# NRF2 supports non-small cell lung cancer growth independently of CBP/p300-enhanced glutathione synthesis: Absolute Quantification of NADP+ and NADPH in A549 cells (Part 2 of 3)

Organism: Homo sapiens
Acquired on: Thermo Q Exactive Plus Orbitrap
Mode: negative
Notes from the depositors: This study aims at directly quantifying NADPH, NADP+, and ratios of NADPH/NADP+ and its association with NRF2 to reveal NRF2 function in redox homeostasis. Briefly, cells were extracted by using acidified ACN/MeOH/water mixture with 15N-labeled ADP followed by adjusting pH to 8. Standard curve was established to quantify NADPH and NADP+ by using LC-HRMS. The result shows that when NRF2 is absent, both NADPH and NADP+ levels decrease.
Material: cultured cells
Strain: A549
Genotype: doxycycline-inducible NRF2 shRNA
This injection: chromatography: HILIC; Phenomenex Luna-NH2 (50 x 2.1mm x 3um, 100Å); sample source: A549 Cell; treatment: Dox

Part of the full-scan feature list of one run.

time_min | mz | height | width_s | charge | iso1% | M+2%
0.48 | 357.156 | 3.5e5 | 4 | - | - | -
0.48 | 569.334 | 2.2e5 | 4 | - | - | -
0.48 | 105.046 | 2.0e5 | 2 | - | - | -
0.48 | 463.272 | 1.3e5 | 2 | - | - | -
0.48 | 131.062 | 1.3e5 | 2 | - | - | -
0.48 | 583.350 | 1.1e5 | 3 | - | - | -
0.48 | 342.088 | 1.2e6 | 2 | - | - | -
0.48 | 207.070 | 1.1e6 | 5 | - | - | -
0.48 | 107.037 | 9.2e5 | 2 | - | - | -
0.48 | 166.994 | 6.0e5 | 8 | - | - | -
0.48 | 213.056 | 5.8e5 | 2 | - | - | -
0.48 | 235.182 | 4.4e5 | 3 | - | - | -
0.48 | 92.026 | 3.3e5 | 2 | - | - | -
0.48 | 480.310 | 3.1e5 | 2 | - | - | -
0.48 | 425.180 | 2.9e5 | 2 | - | - | -
0.48 | 268.182 | 2.8e5 | 6 | - | - | -
0.48 | 100.934 | 2.4e5 | 2 | - | - | -
0.48 | 241.075 | 2.3e5 | 2 | - | - | -
0.48 | 439.195 | 2.2e5 | 2 | - | - | -
0.48 | 173.109 | 2.2e5 | 2 | - | - | -
0.48 | 135.045 | 2.1e5 | 2 | - | - | -
0.48 | 464.314 | 2.1e5 | 2 | - | - | -
0.48 | 339.089 | 2.0e5 | 2 | - | - | -
0.48 | 198.104 | 2.0e5 | 3 | - | - | -
0.48 | 537.308 | 1.6e5 | 4 | - | - | -
0.48 | 518.287 | 1.6e5 | 2 | - | - | -
0.48 | 505.319 | 1.6e5 | 2 | - | - | -
0.48 | 581.335 | 1.4e5 | 4 | - | - | -
0.48 | 101.061 | 1.3e5 | 3 | - | - | -
0.49 | 500.279 | 1.4e6 | 2 | 1 | 26 | -
0.49 | 436.284 | 6.6e5 | 2 | - | - | -
0.49 | 113.022 | 5.9e5 | 6 | - | - | -
0.49 | 478.294 | 5.8e5 | 2 | - | - | -
0.49 | 524.279 | 5.6e5 | 2 | - | - | -
0.49 | 140.998 | 3.5e5 | 1 | - | - | -
0.49 | 257.047 | 3.3e5 | 5 | - | - | -
0.49 | 498.262 | 2.7e5 | 1 | - | - | -
0.49 | 582.282 | 2.7e5 | 1 | - | - | -
0.49 | 462.299 | 2.4e5 | 1 | - | - | -
0.49 | 222.135 | 1.9e5 | 2 | - | - | -
